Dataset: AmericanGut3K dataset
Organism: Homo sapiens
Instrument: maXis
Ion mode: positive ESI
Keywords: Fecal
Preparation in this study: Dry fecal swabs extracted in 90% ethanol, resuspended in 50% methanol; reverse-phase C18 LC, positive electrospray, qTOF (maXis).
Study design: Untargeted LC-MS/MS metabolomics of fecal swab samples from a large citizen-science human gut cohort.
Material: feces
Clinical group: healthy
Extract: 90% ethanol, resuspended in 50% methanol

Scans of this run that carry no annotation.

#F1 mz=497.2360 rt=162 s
148.081 / 14
165.070 / 11
190.043 / 11
200.075 / 11
206.086 / 18
224.092 / 11
253.046 / 10
284.067 / 10
286.101 / 15
287.958 / 11
312.859 / 13
325.100 / 11
349.122 / 10
349.189 / 10
370.963 / 10
391.010 / 14
400.055 / 16
409.171 / 12
417.008 / 11
437.244 / 10
469.235 / 12
479.982 / 14
482.252 / 19
494.208 / 15
494.237 / 11
495.189 / 20
495.240 / 92
497.236 / 999

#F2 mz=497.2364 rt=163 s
437.236 / 129
495.242 / 999
497.236 / 226

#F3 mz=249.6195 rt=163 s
109.101 / 67
145.018 / 136
147.048 / 59
152.060 / 106
159.084 / 55
161.067 / 132
163.028 / 329
171.038 / 100
174.072 / 61
181.044 / 65
183.078 / 288
187.032 / 53
189.046 / 426
202.103 / 100
203.064 / 59
203.138 / 106
205.092 / 416
207.054 / 183
217.032 / 57
218.100 / 65
221.057 / 53
225.068 / 59
226.978 / 73
227.108 / 999
228.107 / 53
229.070 / 71
230.147 / 77
233.067 / 321

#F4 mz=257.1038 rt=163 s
109.051 / 208
122.059 / 187
134.029 / 250
138.033 / 187
139.048 / 340
144.947 / 298
147.037 / 659
159.034 / 208
160.044 / 340
161.066 / 500
174.074 / 250
179.002 / 319
181.065 / 590
182.097 / 194
196.086 / 437
201.025 / 187
204.071 / 236
204.842 / 180
205.017 / 999
205.092 / 444
207.052 / 278
218.094 / 243
233.071 / 222
234.957 / 229
240.195 / 340
249.042 / 291
254.063 / 250
257.103 / 978

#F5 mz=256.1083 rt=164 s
84.964 / 76
89.051 / 73
95.082 / 115
138.033 / 71
139.053 / 173
146.044 / 102
147.038 / 79
156.043 / 89
159.080 / 94
160.040 / 89
161.068 / 170
168.057 / 147
177.061 / 89
178.049 / 87
182.064 / 173
183.080 / 351
190.069 / 87
201.164 / 84
205.089 / 249
205.125 / 181
207.057 / 184
213.163 / 89
225.093 / 79
227.104 / 260
233.073 / 76
237.047 / 89
249.040 / 152
256.106 / 999

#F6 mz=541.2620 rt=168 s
481.261 / 180
482.266 / 29
539.267 / 999
541.263 / 570

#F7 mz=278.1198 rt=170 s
103.045 / 75
138.079 / 78
139.051 / 101
146.043 / 158
147.016 / 75
151.017 / 57
151.077 / 59
152.061 / 82
159.048 / 167
161.063 / 75
168.056 / 165
174.073 / 137
181.036 / 89
182.061 / 121
183.079 / 357
187.107 / 57
196.087 / 142
205.099 / 98
211.002 / 85
224.854 / 62
225.067 / 62
227.103 / 69
235.089 / 71
236.932 / 59
250.119 / 57
251.080 / 110
256.106 / 146
278.118 / 999

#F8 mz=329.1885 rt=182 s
89.061 / 999
94.068 / 82
121.031 / 96
133.054 / 68
133.087 / 534
136.040 / 59
144.077 / 709
147.043 / 93
166.090 / 289
167.105 / 80
168.074 / 61
175.093 / 68
177.114 / 206
188.115 / 87
210.113 / 75
211.074 / 126
222.098 / 112
225.158 / 56
249.759 / 94
253.007 / 63
253.082 / 140
263.115 / 63
267.102 / 59
277.089 / 117
295.097 / 231
305.074 / 58
309.233 / 65
311.091 / 56

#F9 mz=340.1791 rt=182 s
87.047 / 12
89.061 / 41
90.062 / 8
113.097 / 8
133.085 / 14
135.085 / 9
137.103 / 9
142.041 / 9
144.077 / 30
151.044 / 12
166.095 / 24
167.094 / 10
178.113 / 11
237.118 / 9
251.081 / 9
257.150 / 8
262.069 / 11
267.163 / 9
293.702 / 11
301.125 / 11
304.063 / 9
329.690 / 18
330.190 / 17
330.688 / 8
337.685 / 13
338.176 / 39
340.179 / 999

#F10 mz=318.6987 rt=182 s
80.055 / 196
89.061 / 910
90.062 / 104
91.087 / 29
102.067 / 247
113.065 / 26
115.073 / 30
124.084 / 183
133.086 / 999
134.088 / 58
135.093 / 42
145.100 / 27
146.098 / 60
155.099 / 352
164.105 / 74
168.116 / 43
177.112 / 334
178.113 / 46
196.099 / 35
199.123 / 65
217.111 / 25
221.134 / 48
265.163 / 33
290.060 / 29
309.184 / 26
317.145 / 41
317.198 / 38
318.700 / 28

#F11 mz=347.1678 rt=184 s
89.062 / 274
97.063 / 69
102.070 / 81
111.116 / 76
123.082 / 79
124.082 / 86
133.086 / 535
142.092 / 69
144.083 / 111
151.100 / 84
160.047 / 131
166.091 / 104
175.099 / 74
177.116 / 266
190.958 / 64
219.126 / 67
221.137 / 74
239.153 / 81
243.159 / 84
284.176 / 91
285.150 / 153
291.119 / 113
295.110 / 84
296.888 / 69
298.875 / 67
298.918 / 84
345.060 / 72
347.166 / 999

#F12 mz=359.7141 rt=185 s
89.061 / 999
90.061 / 116
133.087 / 679
141.972 / 87
144.077 / 626
161.064 / 68
163.026 / 88
166.091 / 568
174.074 / 116
175.091 / 85
177.111 / 177
188.113 / 68
189.043 / 96
207.055 / 287
210.117 / 524
218.104 / 85
232.126 / 93
254.141 / 159
262.122 / 165
276.158 / 78
284.137 / 80
315.661 / 146
337.115 / 80
337.173 / 224
340.710 / 70
351.202 / 355
351.704 / 104
358.164 / 110

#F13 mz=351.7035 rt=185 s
87.043 / 47
89.060 / 999
90.063 / 50
103.038 / 44
122.065 / 86
133.085 / 501
144.078 / 864
145.080 / 44
151.067 / 56
166.091 / 823
175.095 / 86
176.798 / 39
177.113 / 339
178.114 / 49
188.105 / 250
193.066 / 50
210.117 / 164
217.109 / 47
221.140 / 92
222.146 / 53
254.145 / 39
262.125 / 39
273.070 / 41
283.174 / 133
293.086 / 41
305.207 / 43
318.712 / 42

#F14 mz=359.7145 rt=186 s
80.057 / 54
89.061 / 999
131.070 / 70
133.085 / 450
135.100 / 58
144.077 / 302
161.066 / 61
166.090 / 258
177.112 / 81
188.069 / 66
188.104 / 285
189.039 / 73
196.078 / 59
207.052 / 97
210.116 / 248
221.136 / 85
232.133 / 65
233.072 / 115
240.113 / 81
243.119 / 67
249.119 / 93
252.086 / 97
277.096 / 166
303.119 / 62
315.157 / 90
337.169 / 151
351.201 / 224
351.705 / 189

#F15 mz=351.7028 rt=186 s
89.060 / 999
91.073 / 40
103.037 / 58
107.071 / 61
133.086 / 670
134.089 / 103
140.070 / 40
144.077 / 672
166.092 / 713
168.054 / 87
169.125 / 41
173.084 / 72
177.114 / 327
188.103 / 333
203.063 / 41
210.115 / 208
221.138 / 216
227.200 / 49
232.133 / 91
283.175 / 64
300.147 / 62
307.196 / 41
329.187 / 44

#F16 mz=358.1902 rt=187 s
87.044 / 117
89.061 / 999
103.042 / 528
108.055 / 91
131.069 / 94
133.087 / 477
144.079 / 131
147.066 / 111
155.096 / 108
166.078 / 231
173.082 / 174
175.098 / 117
177.116 / 180
183.076 / 134
188.105 / 322
189.077 / 120
195.090 / 131
218.112 / 106
232.125 / 126
283.174 / 97
305.015 / 94
329.008 / 106
329.677 / 97
335.166 / 97
337.164 / 146
340.206 / 94
340.264 / 108
351.204 / 271

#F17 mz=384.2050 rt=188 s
89.060 / 109
133.083 / 41
134.093 / 10
144.077 / 101
166.091 / 116
177.113 / 33
178.119 / 11
188.105 / 29
207.125 / 10
210.114 / 34
217.105 / 22
232.127 / 10
254.109 / 10
254.144 / 13
277.166 / 11
297.023 / 10
341.094 / 11
347.171 / 9
357.059 / 10
359.692 / 13
365.191 / 9
373.214 / 22
373.710 / 33
374.216 / 11
381.695 / 65
382.200 / 10
384.204 / 999

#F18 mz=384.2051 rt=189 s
89.061 / 125
90.060 / 10
116.929 / 9
122.059 / 12
133.088 / 80
144.077 / 36
161.059 / 10
166.091 / 93
177.110 / 42
178.116 / 15
188.079 / 10
188.104 / 90
191.991 / 10
210.119 / 33
218.103 / 9
221.139 / 13
232.130 / 16
317.061 / 9
321.019 / 9
324.899 / 9
329.683 / 9
335.085 / 13
373.214 / 27
373.722 / 42
381.703 / 43
382.203 / 48
384.205 / 999

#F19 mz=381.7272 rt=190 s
87.045 / 66
89.061 / 999
90.064 / 156
107.065 / 72
133.084 / 650
142.091 / 65
144.077 / 239
145.014 / 80
148.054 / 65
166.091 / 471
177.113 / 270
188.099 / 108
189.042 / 104
210.118 / 287
221.141 / 163
232.128 / 291
233.071 / 84
233.134 / 72
265.125 / 82
277.101 / 154
287.180 / 66
353.214 / 89
359.154 / 66
359.182 / 82
362.220 / 209
362.726 / 110
373.216 / 418
380.190 / 97

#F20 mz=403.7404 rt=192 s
87.047 / 83
89.061 / 999
117.092 / 48
126.082 / 50
131.073 / 48
133.085 / 526
134.088 / 67
144.078 / 153
145.015 / 63
155.102 / 56
166.091 / 370
177.112 / 307
188.104 / 248
189.040 / 49
202.203 / 62
210.120 / 199
217.112 / 66
221.143 / 139
232.129 / 199
243.162 / 52
276.155 / 100
277.094 / 56
384.236 / 273
384.738 / 115
395.226 / 391
395.735 / 122
396.224 / 65
396.739 / 50

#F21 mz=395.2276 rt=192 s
87.048 / 56
89.060 / 999
102.068 / 64
124.082 / 100
133.087 / 740
134.091 / 140
144.078 / 406
155.096 / 103
166.090 / 267
177.111 / 471
178.114 / 54
188.104 / 258
195.092 / 56
199.128 / 68
210.113 / 56
217.106 / 94
221.134 / 94
232.132 / 104
234.118 / 52
239.148 / 85
243.159 / 54
265.162 / 83
347.176 / 54
349.182 / 83
384.235 / 119
384.739 / 71
391.191 / 87
393.220 / 100

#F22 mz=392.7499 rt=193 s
80.055 / 45
87.042 / 43
89.060 / 999
90.065 / 72
102.068 / 231
120.066 / 36
124.079 / 87
125.083 / 36
131.069 / 48
133.085 / 725
144.076 / 178
155.101 / 167
166.091 / 107
175.102 / 43
177.112 / 433
188.099 / 83
199.121 / 124
217.102 / 60
219.123 / 47
221.140 / 154
232.135 / 46
243.145 / 77
287.685 / 43
328.050 / 37
362.219 / 71
384.237 / 81
384.739 / 75
391.196 / 178

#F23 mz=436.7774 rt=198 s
80.058 / 60
87.040 / 74
89.060 / 999
90.063 / 49
102.067 / 88
124.087 / 91
131.075 / 79
133.088 / 770
144.077 / 337
146.088 / 48
155.100 / 150
166.093 / 119
177.112 / 654
188.102 / 167
199.129 / 133
210.117 / 88
221.140 / 299
243.153 / 124
255.179 / 71
276.155 / 52
356.319 / 54
369.132 / 63
384.233 / 64
397.964 / 49
428.272 / 267
434.168 / 52
435.222 / 372

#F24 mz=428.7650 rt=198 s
87.042 / 109
89.060 / 999
90.064 / 94
102.069 / 192
124.081 / 242
133.085 / 868
146.093 / 68
150.044 / 53
154.995 / 54
155.098 / 92
160.057 / 35
164.108 / 87
177.111 / 473
186.110 / 35
188.105 / 69
199.127 / 184
202.017 / 35
219.118 / 42
221.138 / 122
239.149 / 68
243.151 / 47
246.109 / 43
386.792 / 36
397.243 / 45
412.256 / 45
421.760 / 43
426.233 / 44
427.225 / 77

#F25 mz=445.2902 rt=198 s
89.059 / 769
102.068 / 139
133.061 / 125
133.085 / 999
136.984 / 142
144.077 / 187
155.102 / 134
166.092 / 326
177.113 / 248
188.104 / 211
207.052 / 214
210.116 / 275
219.129 / 131
231.959 / 134
232.129 / 168
251.079 / 195
265.166 / 155
276.156 / 224
278.098 / 155
384.729 / 163
428.259 / 134
428.773 / 200
429.169 / 139
437.229 / 128
439.250 / 134
439.755 / 232
443.241 / 462
443.720 / 174

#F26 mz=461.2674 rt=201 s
87.045 / 97
89.060 / 909
90.064 / 100
117.092 / 90
122.065 / 75
131.072 / 98
133.087 / 999
144.076 / 180
155.099 / 112
164.104 / 52
165.095 / 45
166.090 / 365
175.098 / 74
177.112 / 669
188.105 / 191
199.128 / 138
210.117 / 208
221.140 / 175
230.163 / 47
232.125 / 74
243.151 / 246
261.138 / 79
265.168 / 79
353.213 / 80
428.263 / 54
450.788 / 52
458.257 / 61
461.270 / 116

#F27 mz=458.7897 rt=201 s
87.044 / 110
89.061 / 865
90.066 / 189
102.068 / 189
133.086 / 999
134.088 / 123
144.076 / 246
155.100 / 196
166.090 / 313
172.021 / 64
177.113 / 570
188.105 / 158
199.126 / 105
208.143 / 130
221.136 / 207
233.807 / 66
243.154 / 176
261.132 / 70
265.169 / 172
284.142 / 77
318.077 / 84
353.219 / 92
390.293 / 70
421.155 / 66
427.717 / 68
433.150 / 66
436.969 / 75
457.239 / 203

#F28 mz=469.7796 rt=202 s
89.060 / 999
133.085 / 842
144.082 / 204
156.107 / 161
166.090 / 263
177.111 / 560
188.107 / 525
199.128 / 141
210.117 / 443
211.123 / 141
212.144 / 165
221.138 / 204
232.129 / 466
274.221 / 172
276.162 / 314
296.696 / 149
305.163 / 137
313.228 / 157
327.193 / 161
375.202 / 137
391.297 / 219
392.291 / 180
450.276 / 208
458.786 / 192
461.271 / 462
461.771 / 588
467.179 / 161
468.242 / 165

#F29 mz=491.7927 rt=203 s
80.056 / 159
89.061 / 591
112.059 / 113
133.087 / 999
166.092 / 511
177.111 / 654
188.100 / 202
210.119 / 315
219.038 / 110
220.131 / 133
221.137 / 212
232.127 / 232
233.105 / 126
252.155 / 166
254.129 / 149
275.014 / 120
276.158 / 183
379.200 / 139
403.252 / 123
419.221 / 110
445.072 / 120
461.256 / 169
472.795 / 216
480.782 / 120
483.223 / 126
483.281 / 986
483.785 / 279
491.794 / 395

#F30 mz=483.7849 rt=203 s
80.057 / 179
87.046 / 288
89.060 / 999
131.074 / 83
133.085 / 839
144.075 / 114
160.106 / 68
166.090 / 490
175.097 / 91
177.114 / 369
188.105 / 63
199.127 / 159
210.118 / 149
221.139 / 318
232.132 / 223
243.156 / 91
272.098 / 65
276.158 / 103
292.159 / 65
309.192 / 66
343.382 / 73
378.854 / 76
409.920 / 63
413.918 / 63
439.247 / 71
442.130 / 66
472.308 / 126
477.228 / 66
